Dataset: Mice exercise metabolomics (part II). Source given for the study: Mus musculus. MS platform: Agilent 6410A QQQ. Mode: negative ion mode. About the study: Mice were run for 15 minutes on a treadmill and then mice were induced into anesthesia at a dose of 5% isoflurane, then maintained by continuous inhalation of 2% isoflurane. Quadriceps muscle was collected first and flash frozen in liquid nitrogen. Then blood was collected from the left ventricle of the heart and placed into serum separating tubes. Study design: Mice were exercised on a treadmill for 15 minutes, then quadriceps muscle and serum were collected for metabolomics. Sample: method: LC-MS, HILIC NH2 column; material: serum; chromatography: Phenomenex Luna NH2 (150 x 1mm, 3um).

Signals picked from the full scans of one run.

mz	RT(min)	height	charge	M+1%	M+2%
289.108	26.95	9.4e2	-	-	-
291.105	26.95	8.5e2	-	-	-
458.228	26.95	7.4e2	-	-	-
219.852	26.96	2.1e3	-	-	-
635.362	26.96	2.1e3	1	49	-
494.977	26.96	1.9e3	-	-	-
444.980	26.96	1.7e3	-	-	-
280.990	26.96	1.3e3	-	-	-
661.376	26.96	1.2e3	-	-	-
313.914	26.96	9.0e2	-	-	-
197.001	26.96	7.8e2	-	-	-
544.971	26.98	1.5e3	3	62	-
380.983	26.98	1.4e3	-	-	-
430.980	26.98	1.3e3	-	-	-
473.284	26.98	1.1e3	-	-	-
331.110	26.98	9.3e2	-	-	-
273.164	26.98	8.8e2	-	-	-
330.985	27.00	1.8e3	-	-	-
174.068	27.00	1.8e3	-	-	-
193.062	27.00	1.8e3	-	-	-
449.295	27.00	1.7e3	1	45	-
515.291	27.00	1.5e3	1	41	-
327.025	27.00	1.3e3	-	-	-
594.967	27.00	1.2e3	-	-	-
390.259	27.00	1.2e3	-	-	-
332.927	27.00	1.0e3	-	-	-
290.914	27.00	1.0e3	-	-	-
479.281	27.00	9.3e2	-	-	-
236.187	27.00	8.9e2	-	-	-
681.362	27.00	7.4e2	-	-	-
171.146	27.01	1.6e3	-	-	-
253.025	27.01	1.4e3	-	-	-
505.282	27.01	1.4e3	1	33	-
644.965	27.01	1.3e3	-	-	-
458.233	27.01	1.1e3	-	-	-
504.284	27.01	9.8e2	-	-	-
607.386	27.01	9.4e2	-	-	-
499.283	27.01	9.4e2	-	-	-
465.290	27.01	8.4e2	-	-	-
609.356	27.01	8.3e2	-	-	-
235.117	27.01	7.6e2	-	-	-
271.094	27.01	7.5e2	-	-	-
361.196	27.01	7.5e2	-	-	-
274.060	27.03	1.9e3	-	-	-
285.055	27.03	1.2e3	-	-	-
432.271	27.03	1.0e3	-	-	-
581.372	27.05	1.3e3	-	-	-
447.279	27.05	1.2e3	-	-	-
339.040	27.06	2.1e3	-	-	-
250.989	27.06	1.7e3	-	-	-
281.255	27.06	1.6e3	-	-	-
121.037	27.06	8.5e2	-	-	-
329.929	27.06	8.1e2	-	-	-
241.225	27.06	7.7e2	-	-	-
480.972	27.06	7.7e2	-	-	-
194.918	27.08	2.0e3	-	-	-
444.249	27.08	1.4e3	-	-	-
663.358	27.08	1.2e3	-	-	-
694.960	27.08	1.1e3	-	-	-
278.160	27.08	8.2e2	-	-	-
316.071	27.08	8.1e2	-	-	-
318.156	27.08	7.9e2	-	-	-
345.096	27.10	1.7e3	-	-	-
332.921	27.10	1.2e3	-	-	-
459.304	27.10	8.5e2	-	-	-
293.183	27.10	8.2e2	-	-	-
637.356	27.11	1.2e3	-	-	-
233.047	27.11	9.2e2	-	-	-
472.251	27.11	8.7e2	-	-	-
437.268	27.11	8.3e2	-	-	-
423.276	27.11	8.0e2	-	-	-
297.828	27.13	2.3e3	-	-	-
432.261	27.13	7.9e2	-	-	-
209.073	27.15	1.4e3	-	-	-
485.274	27.15	9.1e2	-	-	-
234.009	27.15	8.6e2	-	-	-
276.058	27.15	8.1e2	-	-	-
133.001	27.15	7.8e2	-	-	-
461.286	27.16	1.8e3	-	-	-
115.084	27.16	1.3e3	-	-	-
486.260	27.16	1.1e3	-	-	-
502.263	27.16	8.8e2	-	-	-
347.096	27.16	8.3e2	-	-	-
473.283	27.16	8.2e2	-	-	-
157.130	27.18	2.1e3	-	-	-
290.916	27.18	8.6e2	-	-	-
291.107	27.18	8.3e2	-	-	-
248.052	27.20	1.6e3	-	-	-
513.298	27.20	1.0e3	-	-	-
341.039	27.20	9.6e2	-	-	-
288.075	27.21	7.9e2	-	-	-
417.197	27.21	7.7e2	-	-	-
636.364	27.21	7.5e2	-	-	-
219.852	27.23	1.9e3	-	-	-
196.908	27.23	1.3e3	-	-	-
334.152	27.23	8.9e2	-	-	-
1040.039	27.25	1.5e3	1	36	-
460.244	27.25	8.9e2	-	-	-
637.348	27.25	8.6e2	-	-	-
262.072	27.25	7.9e2	-	-	-
377.091	27.26	1.2e3	-	-	-
880.023	27.26	1.0e3	-	-	-
967.998	27.26	7.8e2	-	-	-
250.987	27.28	1.8e3	-	-	-
501.271	27.28	1.7e3	-	-	-
221.849	27.28	1.5e3	-	-	-
327.020	27.28	1.4e3	-	-	-
197.813	27.28	1.3e3	-	-	-
171.143	27.30	1.7e3	-	-	-
174.065	27.30	1.6e3	-	-	-
230.990	27.30	1.0e3	-	-	-
477.269	27.30	9.4e2	-	-	-
290.910	27.30	8.6e2	-	-	-
806.988	27.30	8.5e2	-	-	-
329.098	27.30	8.5e2	-	-	-
434.299	27.30	7.5e2	-	-	-
134.900	27.31	1.9e3	-	-	-
489.285	27.31	1.7e3	-	-	-
515.283	27.31	1.1e3	-	-	-
335.804	27.31	8.3e2	-	-	-
307.009	27.31	7.4e2	-	-	-
177.046	27.33	1.3e3	-	-	-
253.025	27.33	9.7e2	-	-	-
225.085	27.33	8.2e2	-	-	-
352.861	27.33	7.9e2	-	-	-
310.907	27.35	1.9e3	-	-	-
263.059	27.35	1.3e3	-	-	-
257.930	27.35	1.2e3	-	-	-
268.908	27.35	9.8e2	-	-	-
341.036	27.35	8.8e2	-	-	-
519.276	27.35	8.6e2	-	-	-
334.153	27.35	8.5e2	-	-	-
333.804	27.35	8.0e2	-	-	-
307.003	27.35	7.5e2	-	-	-
299.824	27.36	1.7e3	-	-	-
209.072	27.36	1.4e3	-	-	-
377.094	27.36	1.1e3	-	-	-
143.114	27.38	1.8e3	-	-	-
214.920	27.38	1.6e3	-	-	-
447.276	27.38	8.3e2	-	-	-
331.107	27.38	7.9e2	-	-	-
274.059	27.40	1.8e3	-	-	-
276.939	27.40	9.4e2	-	-	-
444.980	27.40	7.8e2	-	-	-
489.280	27.41	1.7e3	-	-	-
461.283	27.41	1.0e3	-	-	-
997.013	27.43	1.8e3	1	24	-
248.051	27.43	1.5e3	-	-	-
121.036	27.43	9.1e2	-	-	-
208.078	27.45	2.2e3	-	-	-
271.164	27.45	1.3e3	-	-	-
257.933	27.45	9.8e2	-	-	-
233.049	27.45	9.6e2	-	-	-
274.889	27.45	8.0e2	-	-	-
463.278	27.45	7.7e2	-	-	-
407.286	27.45	7.4e2	-	-	-
195.039	27.46	1.2e3	-	-	-
661.376	27.46	9.3e2	-	-	-
186.978	27.46	8.5e2	-	-	-
211.937	27.48	1.2e3	-	-	-
136.897	27.48	1.0e3	-	-	-
958.973	27.50	1.6e3	-	-	-
461.278	27.50	1.1e3	-	-	-
327.024	27.50	1.1e3	-	-	-
212.937	27.53	1.1e3	-	-	-
155.958	27.53	1.0e3	-	-	-
473.283	27.53	9.3e2	-	-	-
331.113	27.53	8.3e2	-	-	-
236.186	27.53	7.5e2	-	-	-
388.142	27.53	7.5e2	-	-	-
310.913	27.55	2.0e3	-	-	-
199.182	27.55	1.3e3	-	-	-
326.033	27.55	1.1e3	-	-	-
259.826	27.55	1.0e3	-	-	-
275.112	27.55	9.9e2	-	-	-
156.956	27.55	8.2e2	-	-	-
143.119	27.56	1.4e3	-	-	-
257.938	27.56	9.2e2	-	-	-
357.005	27.56	7.7e2	-	-	-
330.932	27.58	1.8e3	-	-	-
174.069	27.58	1.4e3	-	-	-
196.916	27.58	1.3e3	-	-	-
299.832	27.58	1.2e3	-	-	-
192.081	27.58	9.3e2	-	-	-
234.011	27.58	7.5e2	-	-	-
134.904	27.60	2.0e3	-	-	-
177.053	27.60	1.3e3	-	-	-
211.944	27.60	1.1e3	-	-	-
472.255	27.60	7.6e2	-	-	-
396.874	27.60	7.5e2	-	-	-
136.901	27.60	7.4e2	-	-	-
171.150	27.61	1.6e3	-	-	-
314.916	27.63	1.2e3	-	-	-
503.281	27.65	1.5e3	-	-	-
806.991	27.65	8.6e2	-	-	-
1031.981	27.65	8.5e2	-	-	-
225.082	27.65	7.8e2	-	-	-
330.927	27.66	1.6e3	-	-	-
299.826	27.66	1.4e3	-	-	-
311.914	27.66	1.0e3	-	-	-
390.256	27.66	7.5e2	-	-	-
255.829	27.68	2.1e3	-	-	-
235.189	27.68	1.8e3	-	-	-
177.049	27.68	1.5e3	-	-	-
263.063	27.68	1.5e3	-	-	-
366.893	27.68	1.3e3	-	-	-
461.280	27.68	1.0e3	-	-	-
219.854	27.70	1.3e3	-	-	-
271.167	27.70	9.9e2	-	-	-
156.951	27.70	9.2e2	-	-	-
513.299	27.70	7.8e2	-	-	-
185.158	27.71	7.8e2	-	-	-
257.826	27.73	2.0e3	-	-	-
345.094	27.73	1.3e3	-	-	-
197.813	27.73	1.3e3	-	-	-
160.848	27.73	8.7e2	-	-	-
209.070	27.75	1.1e3	-	-	-
214.920	27.76	1.6e3	-	-	-
199.175	27.76	1.2e3	-	-	-
212.935	27.76	9.4e2	-	-	-
365.892	27.76	7.6e2	-	-	-
287.918	27.78	2.1e3	-	-	-
332.920	27.78	1.1e3	-	-	-
515.285	27.78	9.6e2	-	-	-
186.979	27.78	8.1e2	-	-	-
334.153	27.78	7.9e2	-	-	-
259.925	27.78	7.8e2	-	-	-
173.963	27.81	1.9e3	-	-	-
174.961	27.81	1.8e3	-	-	-
310.908	27.81	1.7e3	-	-	-
250.986	27.81	1.2e3	-	-	-
270.944	27.81	8.7e2	-	-	-
449.293	27.81	7.5e2	-	-	-
489.289	27.83	1.2e3	-	-	-
275.114	27.85	9.8e2	-	-	-
341.037	27.85	8.6e2	-	-	-
196.910	27.86	1.3e3	-	-	-
253.018	27.86	1.0e3	-	-	-
444.246	27.86	8.0e2	-	-	-
155.952	27.88	1.1e3	-	-	-
313.916	27.88	8.3e2	-	-	-
197.815	27.90	1.3e3	-	-	-
268.907	27.90	8.5e2	-	-	-
517.276	27.90	8.2e2	-	-	-
274.889	27.90	7.4e2	-	-	-
339.039	27.91	1.7e3	-	-	-
257.931	27.91	1.2e3	-	-	-
199.178	27.91	1.1e3	-	-	-
198.958	27.91	7.6e2	-	-	-
263.061	27.93	1.6e3	-	-	-
214.919	27.93	1.4e3	-	-	-
219.851	27.93	1.4e3	-	-	-
314.911	27.95	1.2e3	-	-	-
211.070	27.95	7.8e2	-	-	-
195.815	27.98	1.1e3	-	-	-
121.034	27.98	9.6e2	-	-	-
274.885	27.98	8.1e2	-	-	-
265.154	28.00	1.7e3	-	-	-
330.978	28.00	9.8e2	-	-	-
262.074	28.00	8.7e2	-	-	-
248.050	28.01	1.5e3	-	-	-
253.022	28.01	9.7e2	-	-	-
335.906	28.01	8.6e2	-	-	-
444.250	28.01	7.7e2	-	-	-
287.917	28.03	1.9e3	-	-	-
219.849	28.03	1.4e3	-	-	-
136.895	28.05	8.3e2	-	-	-
230.992	28.06	8.5e2	-	-	-
270.944	28.06	7.6e2	-	-	-
419.015	28.06	7.5e2	-	-	-
257.824	28.08	1.8e3	-	-	-
327.025	28.10	1.2e3	-	-	-
129.098	28.11	8.5e2	-	-	-
293.183	28.11	7.8e2	-	-	-
503.274	28.13	9.5e2	-	-	-
199.175	28.15	1.4e3	-	-	-
130.997	28.15	7.6e2	-	-	-
330.085	28.15	7.6e2	-	-	-
253.021	28.16	1.2e3	-	-	-
331.115	28.16	7.7e2	-	-	-
235.189	28.18	1.8e3	-	-	-
143.112	28.20	1.7e3	-	-	-
209.073	28.20	1.7e3	-	-	-
503.279	28.21	9.4e2	-	-	-
230.994	28.21	7.7e2	-	-	-
1031.979	28.21	7.6e2	-	-	-
255.828	28.23	1.8e3	-	-	-
177.048	28.23	1.6e3	-	-	-
299.827	28.23	9.7e2	-	-	-
280.994	28.23	8.2e2	-	-	-
262.073	28.23	8.0e2	-	-	-
515.286	28.23	7.7e2	-	-	-
339.039	28.25	1.6e3	-	-	-
195.817	28.25	1.3e3	-	-	-
275.112	28.25	8.9e2	-	-	-
327.026	28.26	1.2e3	-	-	-
136.941	28.28	2.3e3	-	-	-
257.932	28.28	1.1e3	-	-	-
195.042	28.28	9.3e2	-	-	-
248.050	28.30	1.7e3	-	-	-
489.280	28.30	1.0e3	-	-	-
377.091	28.30	9.5e2	-	-	-
329.098	28.30	8.8e2	-	-	-
195.911	28.30	8.4e2	-	-	-
663.365	28.30	8.1e2	-	-	-
297.828	28.31	1.5e3	-	-	-
326.033	28.31	1.3e3	-	-	-
311.914	28.31	8.6e2	-	-	-
289.914	28.33	1.1e3	-	-	-
313.911	28.33	7.7e2	-	-	-
265.153	28.35	1.7e3	-	-	-
256.242	28.35	1.3e3	-	-	-
272.889	28.36	1.6e3	-	-	-
341.040	28.36	9.1e2	-	-	-
193.063	28.38	2.1e3	-	-	-
196.911	28.38	1.1e3	-	-	-
345.099	28.38	1.0e3	-	-	-
156.952	28.38	9.9e2	-	-	-
230.997	28.38	8.8e2	-	-	-
330.924	28.40	2.1e3	-	-	-
235.190	28.40	1.5e3	-	-	-
274.887	28.40	7.4e2	-	-	-
366.892	28.41	1.0e3	-	-	-
160.847	28.41	8.9e2	-	-	-
195.039	28.43	1.1e3	-	-	-
501.268	28.43	8.3e2	-	-	-
115.082	28.45	1.7e3	-	-	-
197.814	28.46	1.4e3	-	-	-
212.934	28.46	1.1e3	-	-	-
271.161	28.46	1.0e3	-	-	-
329.099	28.46	8.8e2	-	-	-
330.086	28.46	8.6e2	-	-	-
470.259	28.46	8.3e2	-	-	-
339.039	28.48	1.7e3	-	-	-
274.058	28.48	1.3e3	-	-	-
170.838	28.48	8.9e2	-	-	-
433.297	28.48	8.1e2	-	-	-
162.844	28.48	7.7e2	-	-	-
271.165	28.48	7.7e2	-	-	-
275.116	28.51	9.4e2	-	-	-
268.908	28.51	9.0e2	-	-	-
313.914	28.51	8.7e2	-	-	-
316.068	28.51	8.6e2	-	-	-
192.076	28.53	1.0e3	-	-	-
259.924	28.53	9.5e2	-	-	-
327.019	28.53	9.0e2	-	-	-
136.898	28.53	8.3e2	-	-	-
211.939	28.53	8.2e2	-	-	-
293.183	28.55	9.8e2	-	-	-
257.929	28.55	9.4e2	-	-	-
289.917	28.55	8.8e2	-	-	-
299.825	28.56	1.1e3	-	-	-
330.975	28.58	9.8e2	-	-	-
314.915	28.60	1.1e3	-	-	-
330.088	28.60	8.6e2	-	-	-
180.996	28.60	7.4e2	-	-	-
330.979	28.63	1.1e3	-	-	-
276.936	28.63	9.3e2	-	-	-
501.265	28.63	7.6e2	-	-	-
253.018	28.65	9.3e2	-	-	-
129.096	28.65	8.5e2	-	-	-
334.149	28.66	7.4e2	-	-	-
257.827	28.68	1.7e3	-	-	-
196.908	28.68	1.1e3	-	-	-
503.277	28.68	9.4e2	-	-	-
335.907	28.68	7.7e2	-	-	-
199.810	28.68	7.5e2	-	-	-
274.058	28.70	1.6e3	-	-	-
255.830	28.70	1.6e3	-	-	-
211.067	28.70	7.8e2	-	-	-
396.866	28.70	7.6e2	-	-	-
241.224	28.71	7.5e2	-	-	-
136.897	28.73	9.9e2	-	-	-
263.061	28.75	1.8e3	-	-	-
275.112	28.75	1.2e3	-	-	-
280.989	28.75	1.1e3	-	-	-
195.041	28.75	8.4e2	-	-	-
121.036	28.75	7.6e2	-	-	-
290.914	28.76	7.7e2	-	-	-
880.023	28.76	7.5e2	-	-	-
212.937	28.76	7.5e2	-	-	-
265.154	28.78	2.1e3	-	-	-
209.072	28.78	1.9e3	-	-	-
129.099	28.78	1.1e3	-	-	-
192.074	28.78	9.3e2	-	-	-
329.097	28.80	1.2e3	-	-	-
489.284	28.80	9.0e2	-	-	-
134.902	28.81	2.0e3	-	-	-
171.143	28.81	1.8e3	-	-	-
174.961	28.81	1.7e3	-	-	-
257.825	28.81	1.3e3	-	-	-
345.096	28.81	1.0e3	-	-	-
257.930	28.81	9.9e2	-	-	-
253.021	28.81	9.1e2	-	-	-
286.109	28.81	7.4e2	-	-	-
501.270	28.83	7.5e2	-	-	-
199.175	28.85	1.6e3	-	-	-
255.825	28.85	1.3e3	-	-	-
345.095	28.85	1.2e3	-	-	-
311.915	28.85	8.7e2	-	-	-
